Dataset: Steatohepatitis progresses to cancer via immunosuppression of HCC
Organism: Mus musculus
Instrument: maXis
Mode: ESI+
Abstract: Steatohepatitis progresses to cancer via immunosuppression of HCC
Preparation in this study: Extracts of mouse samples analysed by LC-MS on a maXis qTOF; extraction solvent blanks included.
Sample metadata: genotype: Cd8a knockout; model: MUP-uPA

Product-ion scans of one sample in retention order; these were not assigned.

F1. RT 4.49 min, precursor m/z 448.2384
# mz	norm. int.
86.096	8
97.102	14
109.104	9
137.101	13
143.076	9
151.077	11
153.094	21
165.092	24
173.121	9
193.123	24
211.136	19
216.106	11
245.198	10
267.194	8
291.197	100
292.200	18
293.211	14
309.208	67
311.227	17
357.210	9
392.220	11
429.235	10
430.226	30
431.223	8
432.275	9
446.229	10
446.315	17
448.242	40

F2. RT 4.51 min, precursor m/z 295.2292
# mz	norm. int.
83.049	15
85.028	17
93.073	32
95.084	17
97.101	20
98.071	15
99.080	31
101.022	14
109.100	24
116.017	20
147.119	15
162.029	25
163.118	39
171.109	24
172.049	15
179.146	35
185.136	15
189.115	53
191.145	15
237.169	20
245.176	14
276.211	15
277.183	24
277.220	100
278.219	15
288.196	20
293.213	46
295.233	58

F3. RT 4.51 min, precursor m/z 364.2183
# mz	norm. int.
99.047	12
107.082	12
121.102	24
122.028	12
129.089	13
131.088	10
133.104	15
137.096	14
153.096	10
155.097	10
157.116	10
165.164	18
189.165	29
207.173	20
241.181	13
257.161	24
263.205	16
281.103	10
326.217	10
329.173	10
345.160	10
345.219	14
346.209	29
347.198	14
348.193	10
362.188	29
362.254	16
364.215	100

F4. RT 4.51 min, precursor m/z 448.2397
# mz	norm. int.
79.052	7
131.087	8
135.084	15
151.111	9
153.093	13
155.110	10
163.110	9
165.093	35
171.102	9
189.110	6
193.127	15
211.137	14
249.185	6
263.204	8
273.190	7
291.143	6
291.198	100
292.210	9
293.212	6
309.208	49
311.217	10
349.174	6
367.183	11
369.207	6
430.219	21
445.270	6
446.224	14
446.302	11

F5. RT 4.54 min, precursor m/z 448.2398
# mz	norm. int.
99.081	12
119.087	8
135.083	6
139.114	9
151.114	9
153.093	9
155.103	6
157.105	6
165.093	54
193.124	30
211.132	10
263.207	9
291.198	100
292.201	17
293.213	8
309.209	35
310.216	10
333.204	6
351.214	9
367.183	7
367.214	7
369.225	10
428.215	6
430.224	19
430.265	6
446.256	10
446.317	11
448.238	14

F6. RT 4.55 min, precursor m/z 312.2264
# mz	norm. int.
81.070	7
83.085	5
91.056	6
95.083	6
97.100	10
109.101	7
121.102	13
136.123	7
139.110	13
149.132	6
151.117	6
154.131	7
155.105	6
163.151	6
177.128	5
181.122	6
195.139	6
211.133	13
247.211	6
247.246	11
257.196	6
265.250	16
275.205	10
277.217	7
293.214	100
294.218	29
295.226	17
312.224	5

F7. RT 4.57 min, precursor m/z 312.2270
# mz	norm. int.
85.029	12
93.069	7
95.081	9
97.067	10
109.101	9
111.080	7
125.097	7
127.118	6
131.085	6
135.122	11
139.114	9
149.098	7
149.135	12
155.106	11
173.119	9
195.136	7
227.131	8
237.257	6
247.243	11
265.255	33
275.202	18
276.203	9
277.212	7
292.202	6
293.175	7
293.215	100
294.212	10
295.232	28

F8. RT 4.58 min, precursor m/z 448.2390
# mz	norm. int.
122.028	11
125.023	6
139.114	9
153.090	6
157.124	7
165.093	25
171.102	8
189.111	13
193.125	100
194.128	16
211.138	11
227.110	6
241.106	10
263.205	11
291.199	96
292.199	19
293.212	14
309.208	85
310.212	11
351.217	8
429.305	10
430.229	35
431.235	7
433.221	6
445.256	6
446.271	9
446.310	16
448.238	34

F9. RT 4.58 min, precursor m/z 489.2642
# mz	norm. int.
179.050	13
193.123	20
223.131	9
259.174	9
285.127	13
291.193	10
293.212	34
311.222	29
335.246	11
349.169	13
351.187	12
353.248	30
354.241	10
367.184	41
371.261	100
372.204	10
372.264	39
386.234	16
389.265	13
453.260	10
465.150	17
471.255	14
473.271	13
486.249	15
486.326	9
487.246	34
487.287	12
489.266	74

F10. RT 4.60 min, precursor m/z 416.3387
# mz	norm. int.
81.069	3
93.070	2
125.096	3
149.099	3
153.086	3
155.086	3
155.109	4
161.132	4
165.074	2
177.096	3
183.115	3
185.078	2
231.134	5
237.147	4
242.167	2
277.215	4
317.216	3
335.222	5
363.213	3
368.236	2
381.238	2
397.222	4
401.221	3
408.851	3
414.233	12
414.323	45
414.453	2
416.339	100

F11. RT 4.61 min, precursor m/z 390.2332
# mz	norm. int.
95.086	38
109.104	32
117.069	21
121.103	19
122.027	44
133.102	69
151.113	57
159.119	19
169.124	81
171.119	23
221.156	21
227.143	29
251.203	48
277.220	25
291.216	22
293.207	29
335.193	22
335.230	21
353.239	42
355.263	78
356.271	44
357.191	23
370.168	21
371.263	82
372.259	44
373.271	46
374.277	28
390.232	100

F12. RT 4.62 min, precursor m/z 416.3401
# mz	norm. int.
83.085	3
99.080	7
109.103	4
122.030	4
131.085	5
135.114	3
159.119	4
185.129	3
198.133	3
254.180	4
277.217	4
295.230	3
315.193	4
317.203	5
335.220	5
381.228	4
392.184	3
397.228	8
398.221	4
398.251	5
399.201	3
401.235	4
402.226	3
414.177	4
414.232	19
414.279	6
414.323	49
416.340	100

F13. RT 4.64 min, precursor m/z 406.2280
# mz	norm. int.
83.084	5
95.085	5
135.119	9
155.071	14
156.078	6
167.143	4
173.068	5
183.121	4
193.125	5
211.104	4
221.151	5
237.149	5
249.183	5
257.193	4
267.199	100
268.200	11
273.190	6
293.213	21
323.263	4
327.198	4
333.194	5
351.240	4
355.267	13
369.234	6
373.281	7
404.196	4
404.245	4
404.306	7

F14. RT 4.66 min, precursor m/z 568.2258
# mz	norm. int.
116.073	4
147.121	4
150.059	5
161.132	4
173.135	4
293.213	6
355.266	31
370.456	4
373.274	27
391.287	5
393.212	19
411.224	49
412.227	10
429.233	25
430.241	8
447.244	21
448.247	7
465.257	7
491.178	5
509.192	16
527.198	67
528.200	10
529.200	5
545.212	100
546.211	22
547.211	6
565.361	4
566.303	9

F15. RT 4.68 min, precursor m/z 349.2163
# mz	norm. int.
76.021	9
97.102	13
116.020	11
130.086	5
133.104	13
144.014	12
145.062	6
155.114	5
162.024	100
191.002	5
199.078	5
201.127	5
207.178	5
227.105	6
229.088	6
229.161	8
243.192	5
249.160	10
251.178	5
306.206	6
311.221	11
330.707	5
332.190	35
332.290	6
333.197	14
334.252	6
347.180	7
349.218	18

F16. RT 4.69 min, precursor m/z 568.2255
# mz	norm. int.
244.198	3
250.145	4
355.261	9
356.272	4
373.276	8
393.214	25
394.218	10
411.223	56
411.295	4
412.230	9
429.236	26
430.230	7
431.238	5
447.243	24
448.247	7
465.252	11
491.181	7
509.190	13
510.193	6
519.266	4
527.201	64
528.158	3
528.204	17
529.206	7
545.213	100
546.216	21
547.216	5
566.303	4

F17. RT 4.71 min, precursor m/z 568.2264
# mz	norm. int.
131.087	3
175.118	3
311.224	3
355.265	6
356.269	5
373.279	7
391.269	3
393.213	17
411.222	29
412.230	6
429.235	24
430.239	4
447.238	15
465.255	5
466.255	3
467.256	3
491.181	3
509.192	5
527.202	48
528.203	17
529.197	6
545.211	100
546.215	24
547.212	4
548.205	3
552.314	3
565.346	3
566.324	4

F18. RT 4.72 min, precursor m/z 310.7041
# mz	norm. int.
76.020	5
81.071	7
83.086	5
85.028	13
97.102	11
111.081	4
116.017	15
135.119	6
144.013	18
145.063	4
162.024	100
164.020	7
177.034	4
179.049	7
247.243	8
265.257	16
275.202	4
286.201	4
293.179	4
293.213	8
295.231	4
300.222	6
300.690	4
301.225	5
301.695	5
302.195	14
302.691	8
310.706	9

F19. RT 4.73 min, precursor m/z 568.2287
# mz	norm. int.
81.070	4
97.100	3
126.021	5
149.095	4
150.061	4
193.127	3
211.148	4
277.215	5
355.264	5
373.269	7
374.294	4
393.214	20
394.215	9
411.223	42
412.231	9
429.237	21
430.235	15
447.242	32
465.254	7
509.191	8
527.201	61
528.202	23
545.211	100
546.214	27
547.214	5
565.271	4
565.344	5
566.312	7

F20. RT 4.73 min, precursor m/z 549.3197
# mz	norm. int.
88.039	2
118.032	2
122.029	7
123.119	5
130.051	13
133.103	3
147.112	3
155.070	2
162.025	3
164.041	7
165.092	2
178.169	2
189.168	3
193.123	3
207.180	4
293.212	4
355.277	2
373.277	3
393.221	2
413.244	2
420.276	3
455.302	4
535.271	3
546.212	2
546.299	2
547.261	2
547.315	5
549.320	100

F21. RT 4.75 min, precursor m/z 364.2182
# mz	norm. int.
86.088	16
97.104	14
121.106	12
122.030	14
123.084	13
151.114	12
173.119	12
173.134	12
179.107	15
207.175	18
208.180	39
227.134	13
265.181	13
321.201	16
327.195	14
327.759	12
328.209	12
344.237	24
345.174	13
345.218	14
346.208	25
347.208	18
349.156	14
353.205	14
354.214	15
354.735	12
362.289	18
364.217	100

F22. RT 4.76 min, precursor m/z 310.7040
# mz	norm. int.
76.022	7
83.085	9
85.029	15
109.102	3
116.017	22
121.101	6
144.012	18
145.015	5
157.110	7
162.024	100
162.112	4
163.026	10
164.022	6
179.051	11
244.158	4
245.231	5
247.245	6
258.182	6
263.237	4
265.257	12
266.257	3
293.210	8
300.693	8
301.183	5
302.194	23
302.695	7
303.198	6
310.706	11

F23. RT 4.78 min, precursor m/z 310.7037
# mz	norm. int.
81.070	7
83.085	12
85.029	36
86.990	9
97.100	8
109.103	6
116.017	26
123.116	8
135.117	9
144.013	22
149.137	8
157.107	8
162.025	100
163.027	10
177.164	6
179.050	18
245.226	9
247.245	6
258.183	16
265.256	12
275.204	7
291.198	8
293.214	11
300.221	20
300.692	22
301.189	10
302.198	9
310.703	11

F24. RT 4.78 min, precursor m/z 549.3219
# mz	norm. int.
95.088	2
107.088	3
122.029	6
130.050	6
144.012	2
144.105	5
162.022	3
164.039	9
175.148	3
211.155	2
223.174	3
232.138	4
237.115	2
237.156	2
239.177	2
282.200	2
326.199	3
420.279	2
430.304	4
468.385	3
511.224	2
529.319	3
530.283	2
531.276	3
546.235	3
546.317	3
547.306	53
549.323	100

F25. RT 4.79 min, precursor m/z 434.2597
# mz	norm. int.
100.022	15
109.102	9
122.027	9
132.011	9
139.115	16
146.029	53
147.117	9
155.108	14
161.136	13
165.129	9
193.124	9
228.109	11
244.142	16
277.220	26
293.214	35
294.222	13
295.228	44
296.229	10
311.205	12
311.228	19
398.241	27
399.241	12
414.230	17
415.243	8
416.246	73
417.244	18
432.245	72
434.257	100

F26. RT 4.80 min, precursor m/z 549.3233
# mz	norm. int.
85.029	3
113.062	3
118.033	3
122.027	4
130.050	11
130.090	7
144.105	6
152.116	3
164.036	3
189.168	4
232.137	7
295.225	3
311.229	3
325.201	4
334.176	6
342.225	3
397.312	5
442.217	3
529.305	5
530.278	3
531.286	3
532.297	3
546.215	3
546.272	4
546.324	3
547.218	4
547.306	90
549.322	100

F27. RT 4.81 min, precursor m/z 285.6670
# mz	norm. int.
85.028	100
105.070	44
106.064	21
109.105	24
121.102	26
129.096	22
130.088	20
144.104	75
145.064	52
158.072	22
162.023	92
162.117	43
163.112	22
167.156	24
168.121	28
177.081	21
193.126	29
195.140	25
197.152	32
203.196	24
220.227	22
234.151	63
245.153	34
252.172	33
257.251	40
267.201	43
269.173	27
282.181	31

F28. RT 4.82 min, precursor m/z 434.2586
# mz	norm. int.
109.102	9
122.027	16
146.028	26
149.137	13
151.112	25
155.107	15
165.125	12
173.121	15
195.142	21
211.136	20
228.108	13
245.142	10
275.203	14
277.220	20
279.239	10
293.211	55
295.230	75
296.232	23
311.222	18
314.152	13
398.240	31
414.232	24
415.236	15
416.245	69
417.248	17
418.256	11
432.243	84
434.259	100

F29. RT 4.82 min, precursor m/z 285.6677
# mz	norm. int.
79.056	52
85.027	98
109.106	64
119.088	55
144.013	41
148.093	41
162.022	100
162.113	90
169.115	47
170.079	33
179.050	38
189.142	30
195.141	42
197.151	41
204.123	28
208.060	34
208.138	30
226.137	34
237.126	32
240.140	42
246.125	32
254.153	38
256.152	34
257.252	31
269.177	52
271.172	30
275.261	33
276.718	45

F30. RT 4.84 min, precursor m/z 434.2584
# mz	norm. int.
81.069	8
100.023	9
122.028	15
139.115	23
146.028	15
151.113	17
155.107	16
159.120	11
173.117	14
177.129	10
211.137	18
244.141	8
275.204	8
277.219	20
278.225	11
293.213	77
294.215	11
295.232	100
296.228	8
297.239	11
311.226	36
398.233	10
414.231	17
416.246	29
417.215	9
418.254	8
432.243	99
434.257	71

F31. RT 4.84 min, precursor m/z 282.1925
# mz	norm. int.
76.020	9
83.086	60
85.029	100
86.032	10
86.990	13
88.992	9
97.101	46
105.000	37
109.099	11
120.011	11
122.028	48
125.135	9
133.101	12
144.105	22
162.116	28
164.123	21
177.168	12
185.166	9
199.096	9
213.176	13
244.158	10
263.164	9
272.190	22
273.188	30
282.190	18

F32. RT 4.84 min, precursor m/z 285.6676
# mz	norm. int.
76.037	21
83.084	36
85.030	100
95.088	42
97.059	43
107.051	28
129.079	19
130.087	17
133.072	33
136.045	20
138.058	21
144.013	34
148.096	20
149.134	30
150.136	18
162.028	64
162.110	25
163.025	30
163.116	21
182.093	20
211.110	20
231.042	20
231.199	20
234.153	25
235.156	20
257.247	27
268.160	23
270.197	21

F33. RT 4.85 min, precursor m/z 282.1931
# mz	norm. int.
76.021	22
83.086	43
85.029	100
86.989	22
89.062	15
95.084	29
97.101	89
105.001	41
111.117	18
119.087	34
121.105	23
122.028	38
125.135	38
144.105	16
162.113	19
163.113	20
184.075	18
191.185	17
221.179	23
244.155	42
257.258	19
258.172	41
272.191	51
273.189	77
274.181	52
282.191	24

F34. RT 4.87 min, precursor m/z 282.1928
# mz	norm. int.
79.057	31
81.069	26
83.085	84
84.088	17
85.029	100
85.101	19
86.991	48
97.101	82
105.002	85
111.116	39
120.013	20
122.027	70
141.093	17
162.117	26
164.122	27
178.141	21
221.175	36
230.136	17
244.156	30
258.174	25
265.184	23
272.186	59
273.191	37
274.188	45

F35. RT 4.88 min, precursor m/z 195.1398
# mz	norm. int.
80.053	3
81.069	27
83.050	6
83.080	16
84.080	7
85.064	12
93.069	8
94.042	7
107.086	9
118.059	9
122.110	8
124.121	7
131.080	6
133.101	5
135.048	11
149.138	4
150.059	5
155.075	8
159.055	6
159.121	17
175.029	7
177.133	5
183.077	12
184.098	6
193.141	8
195.140	100

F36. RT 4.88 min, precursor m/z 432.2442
# mz	norm. int.
95.086	7
109.103	6
122.029	8
137.096	6
139.114	12
146.027	25
151.111	8
155.111	6
163.112	7
165.131	8
173.121	12
211.140	8
242.122	7
275.206	6
277.218	11
293.214	78
294.214	10
295.229	60
296.229	13
311.222	25
398.237	8
412.218	10
413.299	6
414.238	7
416.250	23
430.229	25
430.321	15
432.243	100

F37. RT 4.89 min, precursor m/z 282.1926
# mz	norm. int.
76.020	30
83.086	44
85.028	94
86.989	35
87.028	43
97.103	40
105.002	62
111.116	53
122.028	100
125.060	25
129.131	26
131.033	21
139.119	24
144.104	21
157.107	89
162.115	45
164.828	22
165.125	29
219.185	22
221.174	26
230.145	38
245.200	19
272.188	52
273.190	37
282.194	38

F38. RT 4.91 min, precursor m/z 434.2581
# mz	norm. int.
99.079	9
119.088	8
122.029	15
135.118	10
138.022	7
146.028	16
151.113	13
155.109	11
173.120	16
193.127	8
195.141	11
211.132	8
275.202	7
277.218	29
293.213	75
294.218	17
295.229	71
296.232	13
311.222	14
313.231	7
398.237	16
399.236	8
413.312	8
415.212	7
416.250	36
418.263	7
432.242	63
434.257	100

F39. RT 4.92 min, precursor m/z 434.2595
# mz	norm. int.
122.028	12
139.113	5
141.128	5
149.136	7
151.112	5
155.107	9
159.118	5
173.120	11
195.140	16
211.134	12
213.150	6
275.200	5
277.219	14
293.214	36
294.214	15
295.228	84
296.233	14
311.225	20
313.237	5
398.238	8
399.221	6
414.230	5
416.247	31
417.253	7
418.263	7
419.269	5
432.241	48
434.258	100

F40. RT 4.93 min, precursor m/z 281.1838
# mz	norm. int.
83.086	34
85.027	25
86.990	25
87.022	17
97.100	30
105.000	48
122.027	58
126.022	16
149.132	24
151.150	16
154.148	18
157.106	32
162.114	100
173.102	21
177.132	29
186.134	18
201.151	16
225.257	16
227.133	28
230.138	44
231.140	17
245.100	16
248.181	28
251.112	16
258.196	17
273.186	29
279.232	24
281.181	35

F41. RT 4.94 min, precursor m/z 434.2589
# mz	norm. int.
81.069	11
83.086	6
122.031	8
147.119	6
155.107	7
165.132	6
173.118	10
195.139	18
211.136	13
213.151	13
223.134	6
277.219	11
293.214	37
294.222	6
295.229	94
296.231	14
311.225	18
313.236	8
316.160	6
414.234	6
415.222	8
416.247	18
417.248	6
417.334	5
418.266	11
419.270	5
432.243	54
434.259	100

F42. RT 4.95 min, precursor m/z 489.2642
# mz	norm. int.
116.071	15
149.100	9
162.026	10
179.049	22
185.127	12
189.118	12
203.043	22
219.140	15
221.158	15
237.150	11
277.220	20
293.215	41
295.233	36
321.137	10
342.225	12
355.268	12
387.198	10
435.238	11
453.246	11
469.235	16
470.255	10
470.310	14
471.255	16
473.263	11
474.270	13
487.250	51
487.306	11
489.268	100

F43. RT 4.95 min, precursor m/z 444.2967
# mz	norm. int.
99.081	5
109.105	5
113.098	5
125.062	5
127.117	6
145.122	5
165.091	6
169.083	5
189.111	5
197.134	5
223.132	5
254.142	4
298.239	13
299.205	5
354.255	5
363.264	4
387.266	5
399.207	5
402.231	5
407.208	7
407.238	6
423.306	5
425.264	7
441.304	5
442.223	6
442.251	6
442.293	7
444.298	100

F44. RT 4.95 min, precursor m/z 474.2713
# mz	norm. int.
113.061	23
123.045	25
137.097	23
143.084	29
145.101	30
151.119	44
162.027	32
170.116	30
171.126	29
172.134	46
217.137	26
239.172	29
277.221	28
293.217	74
299.205	45
324.216	25
342.230	100
438.262	28
441.239	26
454.247	38
455.301	29
456.263	47
457.264	51
460.268	28
471.304	30
472.254	32
472.326	79
474.265	60

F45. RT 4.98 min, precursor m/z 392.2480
# mz	norm. int.
81.069	7
95.087	14
111.118	14
122.028	9
133.100	11
137.096	13
159.116	8
179.145	10
184.143	11
205.204	10
214.135	8
217.192	16
221.154	10
225.165	11
235.213	25
253.212	11
269.205	10
277.223	9
285.193	10
319.228	12
321.248	9
337.246	12
373.280	14
374.240	36
375.232	19
376.217	9
390.258	25
392.246	100

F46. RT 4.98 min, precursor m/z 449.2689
# mz	norm. int.
81.069	12
97.102	13
116.017	11
116.073	10
121.107	12
123.118	9
127.115	10
128.064	9
131.085	12
144.007	9
162.023	49
173.122	17
179.047	25
197.123	9
202.138	10
229.118	9
235.204	9
253.211	9
282.188	10
295.231	10
431.259	14
431.315	20
432.241	18
446.230	9
446.310	17
447.260	18
447.307	18
449.269	100

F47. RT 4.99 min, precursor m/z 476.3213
# mz	norm. int.
85.029	10
119.088	10
120.081	7
131.082	7
151.114	8
155.106	6
159.117	6
169.088	8
170.119	7
171.119	7
179.051	10
263.163	6
267.115	7
291.196	7
293.217	14
294.219	8
321.246	8
324.221	9
325.224	7
335.190	7
342.229	20
343.232	9
440.249	8
458.258	9
460.281	6
473.338	6
474.273	9
476.323	100

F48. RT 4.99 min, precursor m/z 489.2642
# mz	norm. int.
99.080	13
131.089	14
137.097	13
139.112	13
161.132	14
183.102	17
237.149	14
239.168	21
277.179	14
277.220	27
293.209	32
295.227	35
301.164	12
311.219	42
325.259	13
375.193	12
384.230	14
469.234	17
471.237	16
471.267	14
472.243	19
474.268	17
486.234	14
486.311	19
486.347	15
487.244	100
487.321	12
489.266	67

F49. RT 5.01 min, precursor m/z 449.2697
# mz	norm. int.
95.086	14
99.081	15
107.084	12
116.016	10
118.088	11
130.052	12
147.120	14
162.024	71
165.134	11
179.049	17
185.119	11
193.124	11
211.137	11
217.201	12
285.193	16
359.161	35
367.243	10
375.254	12
414.239	13
429.235	14
431.249	12
432.254	22
446.297	19
446.323	11
447.235	24
447.269	13
447.313	24
449.273	100

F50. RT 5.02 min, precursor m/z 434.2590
# mz	norm. int.
81.070	7
109.103	4
119.086	6
122.028	11
123.121	4
139.113	7
141.130	9
147.119	5
155.105	9
173.119	19
211.140	5
277.213	6
279.230	6
293.211	23
294.218	5
295.229	57
296.231	10
311.221	6
313.227	6
373.273	6
414.234	5
416.243	11
418.264	13
419.251	6
432.202	6
432.247	14
432.317	4
434.259	100

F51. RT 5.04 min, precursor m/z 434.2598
# mz	norm. int.
81.070	17
121.103	8
122.029	12
123.082	7
123.118	12
125.097	7
138.025	14
155.107	11
159.119	8
173.119	23
179.142	7
183.119	8
195.137	10
223.139	10
227.131	9
261.221	7
277.218	14
279.232	7
293.208	18
294.218	7
295.228	80
296.229	7
313.219	10
356.269	8
416.248	16
418.267	13
432.242	15
434.260	100
